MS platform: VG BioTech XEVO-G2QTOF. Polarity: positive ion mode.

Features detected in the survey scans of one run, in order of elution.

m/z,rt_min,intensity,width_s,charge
199.168,7.05,1.2e2,3,-
251.137,7.05,2.4e2,1,-
586.280,7.05,1.3e2,4,-
195.990,7.05,1.2e2,2,-
609.155,7.05,1.1e2,1,-
169.973,7.06,1.8e2,3,-
99.081,7.06,1.1e2,8,-
449.110,7.06,3.2e2,6,-
223.174,7.06,1.4e2,1,-
214.092,7.07,2.4e2,3,-
156.990,7.07,1.3e2,2,-
182.958,7.07,1.2e2,2,-
149.134,7.07,1.2e2,2,-
128.950,7.07,1.9e2,3,-
413.297,7.07,1.4e2,3,-
89.507,7.07,1.2e2,1,-
183.139,7.08,1.9e2,4,-
186.987,7.08,1.1e2,1,-
112.520,7.08,1.3e2,5,-
147.934,7.08,1.2e2,1,-
188.960,7.09,2.0e2,3,-
251.135,7.09,1.9e2,2,-
171.143,7.09,1.7e2,3,-
90.505,7.09,2.4e2,4,-
223.987,7.09,1.4e2,3,-
214.089,7.09,2.9e2,3,-
190.955,7.09,1.4e2,2,-
165.128,7.09,1.1e2,3,-
449.101,7.10,2.9e2,2,-
149.930,7.10,2.1e2,1,-
158.003,7.10,1.9e2,3,-
113.060,7.10,2.1e2,4,-
185.152,7.10,1.6e2,1,-
239.165,7.11,1.6e2,2,-
130.048,7.11,1.3e2,2,-
147.115,7.11,1.3e2,3,-
251.140,7.11,3.2e2,2,-
355.099,7.11,1.8e2,2,-
130.967,7.11,1.5e2,2,-
449.109,7.12,2.3e2,2,-
169.978,7.12,2.0e2,3,-
483.196,7.12,1.3e2,2,-
195.990,7.12,1.3e2,1,-
167.141,7.12,1.5e2,4,-
131.534,7.13,1.4e2,2,-
579.175,7.13,1.2e2,2,-
113.015,7.13,2.6e2,1,-
111.519,7.13,2.0e2,2,-
142.119,7.13,1.3e2,2,-
141.983,7.13,1.9e2,1,-
224.165,7.13,1.8e2,2,-
541.205,7.14,4.9e2,2,-
154.987,7.14,1.2e2,2,-
449.116,7.14,2.2e2,1,-
343.228,7.14,1.7e2,2,-
199.167,7.14,1.2e2,5,-
558.242,7.14,1.1e2,3,-
111.522,7.15,2.3e2,8,-
295.225,7.15,2.1e2,2,-
149.131,7.15,1.6e2,3,-
169.976,7.15,1.9e2,3,-
151.037,7.16,1.0e2,6,-
541.212,7.16,3.1e2,2,-
186.957,7.17,1.3e2,3,-
148.058,7.17,1.3e2,5,-
529.187,7.17,1.2e2,2,-
110.019,7.17,3.7e2,3,-
251.195,7.17,1.5e2,2,-
537.210,7.17,1.3e2,2,-
91.501,7.17,1.4e2,4,-
188.955,7.17,1.2e2,6,-
649.218,7.17,1.2e2,3,-
156.987,7.17,1.2e2,4,-
114.015,7.17,1.1e2,2,-
139.989,7.18,2.2e2,3,-
167.995,7.18,1.2e2,2,-
130.965,7.19,2.2e2,3,-
355.109,7.19,2.0e2,4,-
182.982,7.19,1.4e2,4,-
223.986,7.19,1.6e2,5,-
109.523,7.19,1.2e2,2,-
648.204,7.19,1.1e2,1,-
111.520,7.19,2.9e2,4,-
130.050,7.19,2.0e2,3,-
113.016,7.19,1.6e2,4,-
153.127,7.20,1.9e2,4,-
185.149,7.20,1.4e2,3,-
190.955,7.20,1.2e2,7,-
527.185,7.22,2.4e2,2,-
525.226,7.22,2.3e2,6,1
91.504,7.23,1.3e2,3,-
199.171,7.23,1.1e2,3,-
449.103,7.24,2.6e2,5,-
147.930,7.24,2.2e2,3,-
467.243,7.24,2.8e2,2,-
185.154,7.24,2.2e2,5,-
223.990,7.24,1.1e2,1,-
111.521,7.25,3.6e2,3,-
527.193,7.25,1.6e2,1,-
90.503,7.25,2.2e2,2,-
102.034,7.25,1.5e2,7,-
182.985,7.25,1.5e2,1,-
141.985,7.25,1.3e2,4,-
199.167,7.25,2.2e2,2,-
343.296,7.26,3.5e2,2,-
186.982,7.26,1.4e2,3,-
648.215,7.27,1.8e2,9,-
171.149,7.27,1.6e2,3,-
253.214,7.27,1.1e2,2,-
112.515,7.27,1.4e2,2,-
156.990,7.28,1.3e2,3,-
147.930,7.28,1.2e2,1,-
343.290,7.29,1.8e2,2,-
130.049,7.29,1.8e2,1,-
139.986,7.29,2.1e2,3,-
185.155,7.29,1.8e2,3,-
151.036,7.29,1.6e2,1,-
149.132,7.29,1.6e2,3,-
279.095,7.29,1.2e2,3,-
648.201,7.29,1.2e2,2,-
186.987,7.30,1.7e2,2,-
116.071,7.30,1.1e2,2,-
90.505,7.30,2.4e2,3,-
204.136,7.30,2.3e2,2,-
186.978,7.30,1.3e2,3,-
277.182,7.31,1.4e2,2,-
186.957,7.31,1.3e2,4,-
147.932,7.31,1.1e2,4,-
130.969,7.31,1.1e2,3,-
158.003,7.31,1.9e2,2,-
89.506,7.31,1.1e2,5,-
153.127,7.32,2.2e2,2,-
186.960,7.32,1.8e2,2,-
544.302,7.32,1.2e2,2,-
199.170,7.32,1.6e2,2,-
130.965,7.33,2.1e2,3,-
113.019,7.33,1.4e2,3,-
499.232,7.33,5.2e2,4,1
449.107,7.33,2.8e2,2,-
148.060,7.33,1.7e2,6,-
251.200,7.33,1.2e2,3,-
224.161,7.33,1.2e2,1,-
142.121,7.35,2.4e2,4,-
102.033,7.35,1.6e2,3,-
509.177,7.35,1.3e2,1,-
185.151,7.35,1.3e2,3,-
190.957,7.35,1.1e2,2,-
449.114,7.35,2.9e2,4,-
112.519,7.35,1.8e2,1,-
609.158,7.36,1.2e2,5,-
113.016,7.36,2.2e2,5,-
253.222,7.36,2.0e2,1,-
544.287,7.36,1.8e2,1,-
449.094,7.36,1.6e2,1,-
281.247,7.36,1.1e2,2,-
94.044,7.36,2.1e2,2,-
111.521,7.37,2.1e2,3,-
355.097,7.37,1.2e2,6,-
616.296,7.37,1.5e2,4,-
195.995,7.37,1.4e2,3,-
128.951,7.40,1.8e2,3,-
230.252,7.40,1.6e2,2,-
128.107,7.40,1.3e2,11,-
269.206,7.40,1.2e2,3,-
163.038,7.41,3.7e2,8,-
153.126,7.41,2.4e2,3,-
186.956,7.41,2.0e2,3,-
130.049,7.41,1.9e2,5,-
293.214,7.41,1.6e2,3,-
527.190,7.42,5.2e2,3,1
213.183,7.42,1.8e2,2,-
147.929,7.42,1.6e2,4,-
112.519,7.42,1.5e2,3,-
225.181,7.42,1.4e2,4,-
465.223,7.42,1.7e2,3,-
648.223,7.42,1.4e2,1,-
251.200,7.42,1.1e2,4,-
449.098,7.42,2.0e2,3,-
91.503,7.43,2.6e2,2,-
199.169,7.43,1.8e2,6,-
169.976,7.43,1.5e2,2,-
181.160,7.43,1.3e2,3,-
158.004,7.43,1.1e2,2,-
251.138,7.44,3.4e2,7,-
223.099,7.44,1.7e2,3,-
1120.109,7.45,2.3e2,2,-
178.053,7.45,2.1e2,4,-
130.966,7.45,1.7e2,3,-
158.959,7.46,4.6e2,5,-
213.186,7.46,1.3e2,2,-
142.123,7.46,2.4e2,3,-
141.983,7.46,1.2e2,4,-
188.956,7.47,1.7e2,3,-
223.990,7.47,1.5e2,5,-
182.985,7.47,1.4e2,4,-
450.227,7.47,2.1e2,2,-
171.145,7.48,2.3e2,4,-
184.987,7.49,3.2e2,3,-
896.099,7.49,1.1e2,3,-
512.303,7.49,2.5e2,4,1
253.217,7.49,2.0e2,1,-
163.035,7.49,3.2e2,3,-
113.016,7.50,2.4e2,2,-
110.018,7.50,2.1e2,4,-
505.192,7.50,1.4e2,4,-
186.957,7.51,1.9e2,2,-
484.275,7.51,1.3e2,2,-
1007.327,7.51,1.1e2,2,-
449.239,7.51,2.2e2,3,-
381.074,7.51,1.2e2,1,-
142.121,7.52,2.3e2,2,-
295.225,7.52,2.0e2,1,-
184.984,7.52,4.3e2,8,-
195.993,7.52,1.1e2,3,-
519.232,7.52,1.1e2,2,-
253.211,7.53,1.2e2,4,-
648.210,7.53,2.5e2,2,-
449.111,7.56,3.1e2,4,-
1007.084,7.56,2.9e2,3,-
177.049,7.56,1.6e2,3,-
149.927,7.56,1.3e2,4,-
111.518,7.56,2.8e2,2,-
269.208,7.56,1.2e2,6,-
1006.822,7.57,2.4e2,4,-
195.991,7.57,1.6e2,3,-
211.170,7.57,1.4e2,4,-
223.985,7.58,1.6e2,3,-
251.202,7.58,1.2e2,6,-
130.968,7.58,1.5e2,2,-
171.139,7.58,1.3e2,2,-
186.983,7.59,1.7e2,6,-
197.154,7.59,1.4e2,3,-
154.990,7.59,1.2e2,2,-
184.985,7.59,4.3e2,6,-
449.099,7.59,2.5e2,2,-
190.956,7.59,2.3e2,4,-
153.127,7.59,2.3e2,1,-
148.060,7.59,1.7e2,1,-
163.039,7.59,3.6e2,6,-
130.050,7.59,2.1e2,4,-
156.991,7.59,1.7e2,6,-
188.954,7.59,1.1e2,2,-
165.984,7.60,1.1e2,5,-
184.988,7.61,3.3e2,3,-
102.033,7.61,1.6e2,6,-
158.004,7.61,1.2e2,3,-
113.017,7.61,2.1e2,2,-
185.154,7.61,1.5e2,6,-
112.518,7.62,2.8e2,2,-
269.213,7.62,1.6e2,2,-
131.534,7.62,1.2e2,7,-
449.106,7.63,2.2e2,2,-
139.983,7.63,1.3e2,2,-
110.020,7.63,3.7e2,2,-
147.932,7.63,1.1e2,3,-
449.119,7.63,1.1e2,3,-
115.964,7.63,1.0e2,2,-
449.101,7.64,3.6e2,4,-
182.984,7.64,1.1e2,2,-
141.983,7.64,1.0e2,9,-
139.987,7.64,2.5e2,5,-
224.164,7.64,1.8e2,1,-
90.506,7.65,4.7e2,2,-
355.103,7.65,1.6e2,3,-
163.039,7.65,3.9e2,2,-
171.146,7.65,1.3e2,2,-
199.990,7.65,1.2e2,4,-
130.047,7.65,2.0e2,2,-
186.979,7.65,1.5e2,2,-
188.955,7.65,1.3e2,1,-
148.058,7.65,1.2e2,2,-
1000.554,7.66,1.1e2,5,-
149.929,7.66,1.3e2,5,-
186.953,7.67,1.3e2,2,-
94.043,7.67,1.0e2,2,-
251.137,7.67,4.0e2,3,-
190.957,7.67,1.1e2,2,-
648.207,7.68,1.9e2,5,-
158.002,7.68,1.5e2,5,-
308.107,7.69,3.1e2,1,-
449.112,7.69,3.2e2,8,-
172.168,7.69,2.2e2,6,-
223.984,7.69,1.2e2,4,-
559.671,7.73,4.8e2,4,-
308.612,7.73,4.6e2,6,-
556.254,7.73,4.4e2,6,1
514.195,7.73,3.5e2,5,-
514.214,7.73,2.8e2,6,-
346.600,7.73,2.1e2,5,-
1060.328,7.73,2.1e2,5,-
651.145,7.73,1.2e2,7,-
494.195,7.74,4.5e2,5,-
345.599,7.74,4.5e2,6,-
305.573,7.74,3.8e2,5,-
550.164,7.74,2.1e2,6,-
324.085,7.74,1.7e2,7,-
553.216,7.74,1.5e2,6,-
580.181,7.74,1.5e2,6,-
316.605,7.74,1.4e2,6,-
295.230,7.74,1.4e2,5,-
556.276,7.74,1.2e2,6,-
345.602,7.76,4.0e2,6,-
213.185,7.76,1.4e2,8,-
279.229,7.76,1.2e2,6,-
130.052,7.78,1.9e2,6,-
297.242,7.78,1.5e2,2,-
195.991,7.79,1.3e2,7,-
186.957,7.79,1.2e2,9,-
269.206,7.79,2.3e2,2,-
131.534,7.80,1.8e2,2,-
139.989,7.81,2.3e2,6,-
112.522,7.81,1.2e2,6,-
91.503,7.81,2.2e2,8,-
251.198,7.81,1.8e2,3,-
295.223,7.81,1.7e2,3,-
223.985,7.82,1.7e2,2,-
293.208,7.82,1.6e2,5,-
449.106,7.82,3.7e2,8,-
513.197,7.82,1.8e2,2,-
199.173,7.82,1.4e2,8,-
163.148,7.82,1.2e2,6,-
227.195,7.82,1.1e2,4,-
253.212,7.83,1.2e2,5,-
130.053,7.83,1.5e2,1,-
169.974,7.83,1.1e2,5,-
89.504,7.83,1.1e2,3,-
186.981,7.84,1.6e2,9,-
224.163,7.84,1.1e2,6,-
158.964,7.87,3.9e2,5,-
355.102,7.87,2.2e2,4,-
141.982,7.87,1.6e2,4,-
128.950,7.87,1.6e2,3,-
169.979,7.87,1.5e2,5,-
512.189,7.88,2.0e2,3,-
269.210,7.88,1.8e2,5,-
130.966,7.88,1.4e2,5,-
648.205,7.88,1.2e2,4,-
110.020,7.88,2.4e2,5,-
186.958,7.88,1.1e2,5,-
188.958,7.88,2.1e2,6,-
147.929,7.88,1.4e2,2,-
295.232,7.88,1.2e2,1,-
281.254,7.88,1.2e2,1,-
281.246,7.89,2.4e2,2,-
113.016,7.89,2.8e2,5,-
153.127,7.89,1.5e2,4,-
186.982,7.90,1.9e2,3,-
142.122,7.90,2.7e2,1,-
91.504,7.91,1.8e2,3,-
111.521,7.91,3.9e2,2,-
128.107,7.91,1.4e2,3,-
90.508,7.92,2.3e2,2,-
149.929,7.92,1.3e2,4,-
171.149,7.92,1.1e2,6,-
181.159,7.92,1.5e2,6,-
158.003,7.92,1.6e2,2,-
269.210,7.92,1.5e2,2,-
281.251,7.93,2.1e2,1,-
186.984,7.93,1.9e2,1,-
355.092,7.93,1.2e2,1,-
112.517,7.93,1.7e2,5,-
126.970,7.93,1.1e2,5,-
279.234,7.93,1.1e2,2,-
140.996,7.94,1.7e2,3,-
156.989,7.94,1.4e2,6,-
211.169,7.94,1.1e2,1,-
281.246,7.94,2.6e2,1,-
131.532,7.94,1.8e2,5,-
251.138,7.95,3.8e2,2,-
199.168,7.95,1.7e2,3,-
148.060,7.95,1.7e2,2,-
169.976,7.95,1.4e2,3,-
295.228,7.95,1.8e2,4,-
355.103,7.95,1.7e2,2,-
512.200,7.96,1.9e2,3,-
94.044,7.96,2.2e2,1,-
130.050,7.96,1.8e2,5,-
186.958,7.96,1.3e2,2,-
281.256,7.96,1.3e2,2,-
195.175,7.96,1.1e2,2,-
111.524,7.96,2.5e2,4,-
251.132,7.96,1.2e2,2,-
269.215,7.97,2.4e2,1,-
141.982,7.97,1.5e2,2,-
149.932,7.97,1.5e2,2,-
182.961,7.97,1.2e2,4,-
449.109,7.98,2.7e2,10,-
251.145,7.98,2.4e2,1,-
512.205,7.98,1.3e2,2,-
224.164,7.98,1.2e2,3,-
128.951,7.98,1.2e2,4,-
112.520,7.98,1.8e2,3,-
648.209,7.98,1.8e2,5,-
195.992,7.98,1.5e2,2,-
355.096,7.99,1.8e2,1,-
188.953,7.99,1.4e2,2,-
147.933,8.00,1.3e2,2,-
279.229,8.00,1.2e2,5,-
158.961,8.00,4.4e2,14,-
142.122,8.01,3.6e2,4,-
